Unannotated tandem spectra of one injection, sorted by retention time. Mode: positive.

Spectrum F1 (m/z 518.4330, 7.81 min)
484.3738 17
483.3663 46
481.3532 18
314.2773 17
313.2731 71
246.1413 11
245.1391 100
228.1306 16
227.1286 68
125.0959 11

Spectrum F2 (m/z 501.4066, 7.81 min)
485.3745 13
484.3697 15
483.3676 60
314.2746 36
313.2747 76
246.1427 16
245.1388 100
243.1219 14
227.1264 65
125.0963 15

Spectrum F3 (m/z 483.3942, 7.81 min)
481.3530 100
289.2219 32
239.2403 36
227.1250 99
217.2082 34
196.0074 32
146.0887 34
141.1118 44
133.0881 34
123.0814 36

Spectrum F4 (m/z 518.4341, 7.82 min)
484.3716 36
483.3688 100
482.3530 40
481.3525 79
314.2755 26
313.2730 80
245.1399 62
243.1218 47
228.1330 21
227.1272 96

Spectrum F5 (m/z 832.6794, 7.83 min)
830.6004 15
817.6039 15
816.6201 27
815.6104 100
551.4700 15
523.3584 15
521.3477 21
516.3862 14
357.3358 21
113.0658 15

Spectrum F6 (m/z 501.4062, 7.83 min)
484.3754 32
483.3683 90
482.3609 12
481.3510 17
314.2767 22
313.2733 100
245.1390 42
243.1242 23
227.1286 65
123.0756 11

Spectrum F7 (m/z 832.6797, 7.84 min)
830.5343 19
816.6148 52
815.6098 100
523.3597 49
397.2356 20
357.3323 23
313.3108 27
265.1599 25
199.1260 17
133.0837 25

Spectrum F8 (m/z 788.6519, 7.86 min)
786.5698 10
773.6024 11
772.5875 40
771.5864 100
547.3326 11
365.1306 23
221.1375 13
177.1127 21
134.0901 10
133.0853 25

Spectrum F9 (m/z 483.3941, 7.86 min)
481.3534 100
480.3901 60
435.3715 36
239.2408 36
227.1259 47
221.2264 36
189.1100 31
171.1037 32
141.1171 46
125.0946 49

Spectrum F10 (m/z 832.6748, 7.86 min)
830.5660 54
830.5016 54
815.6094 70
656.3448 52
477.3395 54
469.3286 59
291.2373 63
251.0740 52
243.1752 54
173.1546 100

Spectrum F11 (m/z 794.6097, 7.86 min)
792.6043 51
791.6168 100
790.6176 95
669.3567 38
526.2966 41
469.3286 37
455.2682 43
338.1035 39
337.1080 47
116.0792 38

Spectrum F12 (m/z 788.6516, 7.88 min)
786.5516 42
773.5834 38
772.5853 39
771.5825 100
547.3367 44
450.3283 73
449.3247 45
365.1288 62
177.1073 35
133.0851 41

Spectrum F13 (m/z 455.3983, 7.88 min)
421.7592 52
385.2260 48
240.2355 76
239.2383 100
218.1938 50
199.1348 64
195.0593 52
175.1284 52
125.0939 56
105.0709 60

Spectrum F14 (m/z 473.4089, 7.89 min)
457.3870 10
456.3768 28
455.3723 100
337.1003 7
314.2745 8
313.2742 30
239.2348 28
217.1407 27
199.1336 7
185.1232 5

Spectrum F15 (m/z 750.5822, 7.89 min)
748.5990 26
747.5926 100
747.4383 25
746.5889 95
730.5516 33
729.5616 32
439.3994 22
339.1220 21
337.1047 78
272.1985 27

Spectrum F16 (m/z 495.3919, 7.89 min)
492.8580 64
478.4085 80
459.3821 100
457.3845 92
381.2921 64
342.2449 62
274.7927 59
227.1772 64
151.0712 59
103.0388 64

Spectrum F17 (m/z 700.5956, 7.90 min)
685.5407 13
684.5328 31
683.5308 100
459.2802 9
353.2137 11
343.1576 11
313.3105 18
309.1867 9
177.1119 18
133.0856 21

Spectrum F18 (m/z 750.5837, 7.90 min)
746.5941 61
729.5755 52
711.4919 45
457.2419 43
437.2944 45
386.3034 45
366.1355 55
365.1377 100
337.1003 55
227.1261 46

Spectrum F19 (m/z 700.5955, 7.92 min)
685.5345 10
684.5351 41
683.5292 100
459.2794 16
357.3375 8
313.3092 14
265.1613 9
221.1383 12
177.1116 18
133.0862 27

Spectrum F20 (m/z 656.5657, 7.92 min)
641.5125 11
640.5046 37
639.5052 100
415.2503 12
357.3366 11
353.2169 11
339.1107 9
221.1340 11
177.1119 9
133.0865 14

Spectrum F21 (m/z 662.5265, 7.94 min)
659.5421 93
659.4353 37
658.5336 100
642.5187 46
641.5091 63
358.3728 37
224.1487 31
216.1311 30
196.9771 31
111.0432 31

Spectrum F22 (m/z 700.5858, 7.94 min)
684.5342 34
683.5373 100
683.4672 30
542.4421 32
537.3603 25
445.2449 29
337.1084 46
313.3108 29
221.1374 37
163.0703 55

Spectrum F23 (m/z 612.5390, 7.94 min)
597.4821 8
596.4813 38
595.4770 100
507.4294 8
371.2295 11
357.3355 8
313.3088 16
269.2863 5
177.1125 9
133.0861 12

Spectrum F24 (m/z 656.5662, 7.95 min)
641.5155 9
640.5034 42
639.5067 100
416.2612 13
415.2544 11
357.3408 9
313.3098 14
221.1371 15
177.1117 20
133.0860 16

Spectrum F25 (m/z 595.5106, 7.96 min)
372.2336 53
371.2301 83
357.3382 31
353.2128 40
327.2033 31
283.1795 45
265.1663 33
221.1383 91
177.1141 76
133.0861 100

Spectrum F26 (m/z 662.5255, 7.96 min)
658.5112 85
599.1235 89
509.4100 85
407.3084 85
276.1192 96
214.1104 85
159.1177 89
135.1174 93
125.1035 100
115.1087 85

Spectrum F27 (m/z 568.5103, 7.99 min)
553.4578 8
552.4550 36
551.4521 100
358.3408 3
357.3365 9
327.2011 18
313.3103 10
221.1386 6
177.1122 12
133.0863 19

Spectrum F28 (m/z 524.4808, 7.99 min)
509.4330 7
508.4288 33
507.4260 100
357.3373 4
314.3141 4
313.3112 12
283.1753 18
221.1377 4
177.1125 9
133.0861 10

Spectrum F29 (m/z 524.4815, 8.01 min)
509.4311 6
508.4286 26
507.4263 100
357.3365 5
314.3157 2
313.3099 10
283.1760 17
221.1381 3
177.1126 9
133.0860 14

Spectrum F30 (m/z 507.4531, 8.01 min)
463.3945 14
357.3357 26
313.3089 20
284.1809 14
283.1744 66
221.1393 17
177.1128 27
134.0887 22
133.0858 100
117.0946 12

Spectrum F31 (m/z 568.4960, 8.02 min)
566.4155 16
552.4601 40
551.4519 100
327.2029 31
313.3063 21
309.1966 11
241.1433 11
237.2597 12
141.1111 11
133.0913 28

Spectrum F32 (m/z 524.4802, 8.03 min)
509.4304 7
508.4278 31
507.4268 100
357.3347 5
313.3095 10
284.1741 5
283.1754 19
221.1375 7
177.1135 6
133.0851 12

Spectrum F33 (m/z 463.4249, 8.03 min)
419.3683 21
383.3150 18
313.3129 26
269.2889 17
240.1516 19
239.1483 100
225.2557 19
177.1135 24
151.0906 15
133.0861 62

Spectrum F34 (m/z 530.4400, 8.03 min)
511.8764 51
497.3832 100
495.3239 57
263.1461 60
227.1271 60
221.1316 51
211.0607 53
203.0817 53
141.1141 53
135.0795 49

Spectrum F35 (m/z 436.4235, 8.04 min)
421.3764 4
420.3770 28
419.3737 100
375.3532 2
313.3124 4
196.1266 4
195.1227 36
177.1116 10
151.0979 5
133.0857 12

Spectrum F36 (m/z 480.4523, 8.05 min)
465.4016 6
464.4027 29
463.3985 100
357.3336 6
313.3089 11
240.1510 4
239.1493 34
221.1366 4
177.1130 10
133.0866 17

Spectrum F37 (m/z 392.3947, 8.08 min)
376.3488 15
375.3451 60
313.3076 19
236.9903 8
152.0994 16
151.0963 100
147.1166 8
140.1545 9
133.0867 24
127.1488 15

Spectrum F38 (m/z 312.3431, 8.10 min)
300.1669 9
288.6910 9
282.6959 10
209.0464 8
193.0981 8
189.1210 9
159.1152 11
149.0606 100
140.1474 10
105.0316 24

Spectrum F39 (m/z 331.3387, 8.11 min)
329.1897 6
318.6975 10
309.3016 6
302.1025 6
236.0545 7
214.1538 6
149.0602 100
106.0350 14
105.0340 21
103.0549 6

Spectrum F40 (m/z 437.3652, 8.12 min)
409.1681 48
391.3413 52
251.1399 61
239.1498 58
223.1525 61
207.1220 52
173.1337 52
145.0969 70
133.1000 100
121.0998 55

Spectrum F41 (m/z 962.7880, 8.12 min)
945.7026 78
623.3389 55
529.2920 36
347.2804 35
232.1940 42
231.1930 36
173.1551 100
137.0973 36
127.0747 35
117.0911 45

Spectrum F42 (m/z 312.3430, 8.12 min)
275.1948 19
268.1981 18
253.1574 21
199.1428 18
193.1147 17
169.1213 17
154.9965 16
149.0585 100
108.0902 18
105.0350 26

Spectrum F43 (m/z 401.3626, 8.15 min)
399.3109 29
383.3325 50
327.3089 17
292.2725 37
291.2674 100
173.0993 32
147.1117 29
145.1022 18
107.0498 17
95.0846 32

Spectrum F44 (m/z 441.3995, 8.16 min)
235.1664 69
227.1770 66
189.1594 60
149.0958 100
137.1324 65
135.1173 62
109.1002 97
107.0846 60
105.0681 60
95.0850 71

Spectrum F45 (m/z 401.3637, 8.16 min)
383.3326 23
381.3566 15
370.2145 13
365.3214 19
292.2692 20
291.2668 100
211.0895 14
163.1505 15
133.1086 13
109.1004 37

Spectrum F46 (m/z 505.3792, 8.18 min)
427.3409 100
407.3724 72
405.3565 98
337.0990 68
309.2757 56
195.1342 50
167.1106 50
149.0982 88
123.0416 54
110.1087 50

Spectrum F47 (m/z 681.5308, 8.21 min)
679.4725 4
645.4711 4
419.2435 4
385.2333 6
367.1418 19
366.1379 30
365.1362 100
338.1090 30
337.1043 47
305.1720 4

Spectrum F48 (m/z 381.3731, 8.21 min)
287.2713 43
273.2542 30
241.1923 56
219.2081 30
187.1506 34
159.1157 71
145.1027 100
133.0989 55
131.0828 48
111.1166 39

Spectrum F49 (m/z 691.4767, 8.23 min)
689.5262 49
689.4504 55
688.5078 51
653.4647 55
482.3540 49
471.3653 73
414.2290 55
397.2251 55
227.1255 100
209.0788 59

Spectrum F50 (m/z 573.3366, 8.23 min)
571.4157 100
536.9893 41
529.0117 30
494.4352 29
425.3270 31
405.2843 32
279.2257 38
257.1143 33
147.1238 30
142.9404 46

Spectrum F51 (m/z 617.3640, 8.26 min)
615.4418 87
609.9231 54
609.4098 66
607.9462 72
606.9355 100
497.3834 57
480.8081 70
385.3656 52
295.6884 52
281.2464 75

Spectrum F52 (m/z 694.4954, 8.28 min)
679.5040 48
677.4615 77
401.3156 42
251.1715 42
227.1295 56
199.1701 100
191.1690 41
171.1396 81
157.1001 44
123.1188 41

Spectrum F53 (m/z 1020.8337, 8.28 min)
1018.6568 59
535.1940 45
531.3681 57
423.3284 64
386.9603 47
232.2031 43
231.1929 60
194.1633 47
174.1536 59
115.1115 100

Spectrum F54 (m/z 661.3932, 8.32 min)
659.4381 20
658.4406 20
625.4609 26
542.4098 39
541.4072 100
455.3831 28
385.2236 22
309.1268 27
227.2012 20
227.1270 38

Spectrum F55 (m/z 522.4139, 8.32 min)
519.9080 89
519.4047 52
514.3696 68
513.3682 100
511.8918 60
511.3900 79
510.8899 74
233.1766 54
214.1539 75
173.1534 92

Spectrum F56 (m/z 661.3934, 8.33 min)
626.4686 41
625.4682 79
542.4097 67
541.4083 65
483.3711 51
455.3748 36
387.2394 100
314.2737 27
313.2727 28
227.1271 39

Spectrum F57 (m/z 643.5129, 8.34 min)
626.4734 27
625.4671 62
483.3682 39
455.3732 63
387.2374 100
370.2285 23
369.2303 51
313.2729 24
245.1345 31
227.1275 46

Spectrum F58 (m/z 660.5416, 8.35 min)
625.4688 100
541.4017 48
483.3684 51
455.3708 53
388.2407 34
387.2381 92
370.2278 39
369.2294 58
313.2747 43
227.1276 89

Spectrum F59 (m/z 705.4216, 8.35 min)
703.5017 12
601.4412 8
586.4405 18
585.4388 32
541.4069 10
367.1431 9
366.1406 18
365.1355 100
265.0951 7
239.0874 6

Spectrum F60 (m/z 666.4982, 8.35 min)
664.4908 56
664.4731 35
664.3636 46
663.4857 47
599.4293 100
563.3930 35
541.4127 33
439.3745 38
309.2810 47
153.0203 33

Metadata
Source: Homo sapiens
Instrument: maXis
Sample: material: skin swab
Study: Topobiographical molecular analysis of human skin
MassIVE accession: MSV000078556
